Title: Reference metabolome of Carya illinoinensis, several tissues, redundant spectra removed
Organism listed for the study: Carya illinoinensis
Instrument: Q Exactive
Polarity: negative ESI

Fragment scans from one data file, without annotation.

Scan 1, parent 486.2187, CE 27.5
strong (>30%): 61.987
weak (<5%): 324.027 325.034 59.013 175.039 71.013

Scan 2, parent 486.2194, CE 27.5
strong (>30%): 61.987
medium (5-30%): 324.027 325.035
weak (<5%): 59.013 278.023 307.026 71.012 222.032 250.027 323.021 174.032 101.023 123.044 279.031

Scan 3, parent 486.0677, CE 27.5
strong (>30%): 161.023 446.049 312.999 119.049 486.068 299.991 323.077 315.014 163.039 314.006 133.029 297.976 354.025 285.005
medium (5-30%): 135.044 298.983 339.002 269.980 300.998 179.034 270.988 323.010 324.027 327.015 59.012 337.994 71.012 353.016

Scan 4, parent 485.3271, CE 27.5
strong (>30%): 485.327
weak (<5%): 421.309 69.242

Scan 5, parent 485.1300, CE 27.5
strong (>30%): 221.045 485.130 147.044
medium (5-30%): 270.988 298.983 189.055 177.055 315.986 316.993 300.998 243.066 263.056 441.140 119.049 59.012 71.012 149.060 93.033 219.065 299.989 83.012 205.050 133.065 339.074 101.023 161.060 249.113 271.995

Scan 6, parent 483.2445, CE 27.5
strong (>30%): 291.181 59.012 131.034 175.039 101.023 71.013
medium (5-30%): 423.224 85.028 113.023 161.045 73.028 174.032 99.008 89.023 83.012 61.987 292.184
weak (<5%): 135.080 55.018 125.023 87.007 137.023 300.998 57.033 160.015 176.042 159.029 95.012

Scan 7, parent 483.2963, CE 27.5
strong (>30%): 71.012 101.023 161.045 483.296 85.028 113.023 73.028
medium (5-30%): 59.012 99.008 83.013 159.029 95.013 55.018 89.023 143.034 321.243 57.033
weak (<5%): 289.217 87.007 97.028 205.034 72.992 125.024 129.018 162.048 365.234 72.016 75.007

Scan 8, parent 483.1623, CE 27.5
strong (>30%): 339.119 219.077 205.061 175.039 381.130 191.082 321.109
medium (5-30%): 177.066 59.013 57.033 176.058 99.044 483.161 421.162 161.045 203.082 174.032 101.023 340.122 245.008 71.012 245.092
weak (<5%): 261.004 217.013 73.028 231.077 300.998 299.990

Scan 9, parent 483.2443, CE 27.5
strong (>30%): 321.077 291.181 59.012
medium (5-30%): 131.034 101.023 71.012 423.223 163.039 85.028 322.081 113.023 279.066 73.028 161.045 201.019 173.023 187.039
weak (<5%): 292.185 293.082 83.013 99.007 93.033 119.049 89.023 275.073 174.032 277.088 55.018

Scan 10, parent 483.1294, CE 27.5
strong (>30%): 175.039
medium (5-30%): 174.031 145.029 176.043
weak (<5%): 131.049 119.049 163.039 265.072 205.050 161.060 235.061 108.020 117.033 307.082 109.028 152.011 147.044 177.055 59.012 71.013 315.050

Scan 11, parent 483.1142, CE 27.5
strong (>30%): 483.117 169.013 125.023
medium (5-30%): 313.056 168.005 139.003 140.011 153.019 154.026 107.013 111.008 123.008 297.061
weak (<5%): 151.002 136.988 155.034 71.012 183.030 271.047 124.016 211.025 301.000 141.019 167.035 169.051 170.017 327.074 101.023

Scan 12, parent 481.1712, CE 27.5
strong (>30%): 481.172 152.011 108.021 109.028
medium (5-30%): 153.019 218.021 71.012 175.039
weak (<5%): 315.072 85.028 174.031 101.023 59.012 113.023 123.008 95.013 421.208 73.028 81.033 183.102 300.999 123.045 203.107 110.032 163.039 165.019 219.026 83.013

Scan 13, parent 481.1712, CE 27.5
strong (>30%): 481.171 109.028 137.023 152.010 108.021 153.018 93.033
medium (5-30%): 120.995 341.066
weak (<5%): 71.013 189.019 123.008 85.028 315.072 181.086 217.014 95.013 300.998 101.023 110.031 123.044 177.019 190.026 113.023 57.033 59.013 154.022 95.049

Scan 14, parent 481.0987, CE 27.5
strong (>30%): 169.013 481.099 313.056 125.023 167.034 152.010
medium (5-30%): 108.021 107.013 123.008 71.013 151.003 123.044 297.119 437.110
weak (<5%): 59.013 89.023 101.023 201.113 139.003 314.060 153.018 168.005 170.017 113.023 241.035 87.044 95.013 119.049

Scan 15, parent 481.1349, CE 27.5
strong (>30%): 481.135 123.008 341.088 124.016 197.045
medium (5-30%): 139.039 138.031 182.021 183.029 71.013 137.023 59.012 191.055 327.072 139.003 187.075 153.019 311.077 121.028 181.013 85.028 111.007 153.055 167.034 83.013 125.024 95.013 101.023

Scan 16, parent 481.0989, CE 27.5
strong (>30%): 481.100 169.013 125.023 313.056 152.011
medium (5-30%): 167.034 297.119 71.012 59.012 201.113 259.024 300.999 108.020 87.044 123.008 244.001 193.013 101.023 260.032 89.023 275.056 245.009 151.003 107.013 113.023 85.028 168.005 119.049

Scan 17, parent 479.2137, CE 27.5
strong (>30%): 183.102 313.114 59.012 71.012 295.103 89.023 151.060 101.023
medium (5-30%): 225.113 57.033 139.075 119.034 113.023 197.118 179.055 167.070 133.049 85.028 175.060 479.220 73.028 161.045 255.123 75.007 316.994 72.992 273.004 315.986

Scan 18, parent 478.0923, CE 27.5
strong (>30%): 204.996 202.050
medium (5-30%): 175.039 161.023 128.034 206.000 302.039 451.052
weak (<5%): 174.032 315.062 271.073 59.012 189.018 272.090 286.983 203.053 207.012 319.009 230.994 249.055 214.050 291.015 71.012 173.024 446.049 300.998 312.999 143.045

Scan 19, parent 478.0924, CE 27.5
strong (>30%): 204.996
medium (5-30%): 202.050 161.023 302.038 128.034 206.000 207.011 175.039 272.089
weak (<5%): 59.012 143.045 174.032 151.003 301.035 173.024 189.018 287.150 254.078 146.045 71.012 177.019 203.053 179.045 74.023 249.056 315.062 152.006 169.013

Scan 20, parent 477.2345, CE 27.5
strong (>30%): 477.234 293.124 301.035 131.070 59.012
medium (5-30%): 71.013 87.044 151.003 315.050 101.023 89.023 85.065 201.113 108.021 121.028 178.998 165.018 225.113 113.023 109.028 85.028 125.023 299.019 152.011 119.034 175.024 302.038 271.025

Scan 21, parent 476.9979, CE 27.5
strong (>30%): 298.983 314.007 119.049 270.988 169.013 125.023 313.056 312.998 163.039
medium (5-30%): 285.004 299.990 59.012 286.012 123.008 71.013 96.959 315.012 151.003 283.996 107.012 258.017 115.003 89.023 109.028 301.035 79.956 75.007 139.003

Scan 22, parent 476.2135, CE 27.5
strong (>30%): 61.987
medium (5-30%): 301.035 59.012
weak (<5%): 299.019 314.042 315.050 151.003 271.025 165.018 416.124 71.013 121.028 135.029 167.060 175.039 178.998 462.094 296.068 300.029 101.024 227.036 255.031 125.024 283.135 330.039 75.008 89.023 109.028

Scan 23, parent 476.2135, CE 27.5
strong (>30%): 61.987
medium (5-30%): 301.035
weak (<5%): 59.013 151.003 175.039 299.018 271.025 169.014 71.012 314.041 315.053 125.024 123.008 178.998 163.076 397.092 121.029 145.029

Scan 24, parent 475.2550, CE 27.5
strong (>30%): 59.013 89.023 71.013 293.124 415.234
medium (5-30%): 101.023 119.034 131.070 179.055 113.023 85.028 161.045 191.034 73.028 181.086
weak (<5%): 95.049 85.065 416.240 143.034 155.107 175.040 83.013 313.073 294.129 95.013 131.034 199.098 87.008

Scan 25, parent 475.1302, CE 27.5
strong (>30%): 133.013 135.044 115.003 133.050 391.031 300.999
medium (5-30%): 179.034 123.008 71.012 125.023 169.014 95.013 191.055 275.020 149.060 177.018 229.013 135.029 109.028 59.012 191.034 165.040 223.061 123.044 222.016 119.049 161.024 197.044

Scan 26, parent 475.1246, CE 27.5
strong (>30%): 167.034 145.029 307.082 152.010 59.012 149.060 108.020
medium (5-30%): 281.067 137.023 71.012 415.234 117.033 101.023 475.125 93.033 123.044 300.027 119.049 89.023 163.039 113.023 161.045 85.028 271.025 193.050 308.085 355.102 309.119

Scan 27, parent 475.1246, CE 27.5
strong (>30%): 167.034 145.029 307.082 152.010 59.012 149.060 108.020
medium (5-30%): 281.067 137.023 71.012 415.234 117.033 101.023 475.125 93.033 123.044 300.027 119.049 89.023 163.039 113.023 161.045 85.028 271.025 193.050 308.085 355.102 309.119

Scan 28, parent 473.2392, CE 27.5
strong (>30%): 251.165 59.013
medium (5-30%): 137.096 252.168
weak (<5%): 71.012 101.023 113.024 89.023 189.164 119.034 341.197 57.033 85.028 161.044 61.987 60.016 99.044 275.164 73.028 305.176

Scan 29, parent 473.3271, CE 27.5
strong (>30%): 473.326
weak (<5%): 429.337 336.063 57.033 69.033 308.068 307.062 430.343

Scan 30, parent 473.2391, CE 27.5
strong (>30%): 59.013 71.013 413.218 101.023 161.045
medium (5-30%): 89.023 113.023 85.028 119.034 251.165 73.028 179.055 83.013 311.056 99.008
weak (<5%): 87.008 143.034 414.221 159.029 310.047 95.013 125.023 72.992 103.039 161.024 163.112 75.007 109.028

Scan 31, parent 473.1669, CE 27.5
strong (>30%): 473.166 205.050 119.049 190.026 59.013 71.013 89.023 175.003
medium (5-30%): 223.061 293.088 125.023 138.019 193.050 101.023 164.047 149.024 134.036 175.039 149.044 113.023 160.016 85.028 131.034 135.044 206.054 72.992 87.007 73.028

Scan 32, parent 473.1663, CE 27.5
strong (>30%): 175.039 160.016 473.167 193.050 134.036
medium (5-30%): 132.021 59.013 235.061 71.013 165.055 89.023 176.043
weak (<5%): 149.060 245.012 101.023 299.988 300.997 135.065 161.019 191.071 433.037 150.031 267.072 275.022 85.028 113.024 194.053 117.034

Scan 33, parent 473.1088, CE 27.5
strong (>30%): 473.108 169.013 125.023
medium (5-30%): 158.036 159.044 313.056 59.012 123.008 168.006 69.033 107.013 140.011 211.024 71.013 151.003 145.029 139.003 287.150
weak (<5%): 271.046 111.008 297.061 185.008 241.035 173.024 136.987 99.008 97.028 101.023

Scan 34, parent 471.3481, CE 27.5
strong (>30%): 471.348
weak (<5%): 453.341

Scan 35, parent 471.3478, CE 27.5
strong (>30%): 471.348

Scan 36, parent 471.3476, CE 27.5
strong (>30%): 471.348
weak (<5%): 423.327

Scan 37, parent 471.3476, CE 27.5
strong (>30%): 471.348
weak (<5%): 70.883

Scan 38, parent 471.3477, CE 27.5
strong (>30%): 471.348
weak (<5%): 393.315

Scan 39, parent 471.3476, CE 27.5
strong (>30%): 471.348
weak (<5%): 69.795 405.315 423.327

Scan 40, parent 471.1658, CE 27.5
strong (>30%): 289.072 125.023 137.023 145.028 119.049 271.061
medium (5-30%): 109.028 245.081 203.071 163.039 59.013 57.033 123.044 151.039 307.082 187.039 189.018 159.044 161.060 149.023 253.050 249.149 155.107 165.019 179.034 290.076 227.071 117.033

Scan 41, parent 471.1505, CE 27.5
strong (>30%): 265.091 471.147 59.012 103.039 223.061 205.050 149.023 190.026
medium (5-30%): 85.028 164.047 71.012 265.069 89.023 221.081 206.057 191.033 163.039 101.023 113.023 175.003 125.023 325.090 119.033 96.958 169.012 266.094 119.049
weak (<5%): 57.033

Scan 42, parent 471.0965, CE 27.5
strong (>30%): 96.959
medium (5-30%): 79.956 438.099 471.095 159.044
weak (<5%): 167.001 95.951 141.957 175.039 391.140 160.015 59.012 125.023 423.073 110.975 71.013 161.023 343.118 439.101

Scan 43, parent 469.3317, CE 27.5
strong (>30%): 469.332
weak (<5%): 71.049 405.317

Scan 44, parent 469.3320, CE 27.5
strong (>30%): 469.332
weak (<5%): 70.987

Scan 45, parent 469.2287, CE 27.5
strong (>30%): 277.165 59.012 131.034 101.023 71.012
medium (5-30%): 409.208 85.028 113.023 175.039 161.044 73.028 161.023 300.998 278.169 160.016 299.991 83.012 89.023 99.007 61.987
weak (<5%): 293.124 134.036 69.988 57.033 96.959 95.012 174.972 133.029

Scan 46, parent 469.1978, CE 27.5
strong (>30%): 469.197 152.071 122.060
medium (5-30%): 260.129 216.102 425.217 300.999 188.071 162.055 107.036 174.019 299.990
weak (<5%): 339.098 298.983 425.164 94.065 217.107 124.075 139.026 59.012 134.060 261.133 425.015 153.074 123.063 270.988 216.123 260.156

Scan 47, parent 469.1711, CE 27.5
strong (>30%): 293.124 469.170 131.070 175.039 134.036 160.016 193.050
medium (5-30%): 59.012 235.060 71.012 89.023 85.065 161.023 101.023 191.071 133.028 176.047 132.021 113.023 294.127 119.034
weak (<5%): 300.998 149.059 190.026 299.990 85.028 117.033 178.026

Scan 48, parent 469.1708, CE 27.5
strong (>30%): 469.171 205.050 190.026 175.003
medium (5-30%): 223.061 149.023 59.012 164.047 71.013 147.008 119.013 163.039 206.054 191.032 454.147 85.028
weak (<5%): 101.023 121.028 299.992 135.045 175.038 300.999 119.049 93.033 209.046 96.959 113.023 89.023

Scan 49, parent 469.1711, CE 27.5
strong (>30%): 293.124 469.170 131.070 175.039 134.036 160.016 193.050
medium (5-30%): 59.013 235.061 71.012 161.024 85.065 89.023 101.023 176.046 132.021 294.129 191.070 113.024 119.034
weak (<5%): 133.029 205.049 117.034 85.028 300.998 149.059 135.044 190.026

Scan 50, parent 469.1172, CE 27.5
strong (>30%): 96.959 469.118 79.956
medium (5-30%): 110.975
weak (<5%): 141.957 300.999 151.003 329.103 175.039 178.998 343.118 125.023 301.035 109.028 372.037 299.991 166.999 390.048 137.023 111.008 160.016 425.018 311.092 374.137 59.013 71.013 95.951 169.013

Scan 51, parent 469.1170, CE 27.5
strong (>30%): 96.959 469.117
medium (5-30%): 79.956 277.165
weak (<5%): 59.013 71.012 344.126 101.023 131.034 85.028 409.209 329.104 113.023 123.044 161.045 314.081 123.008 139.039 300.997
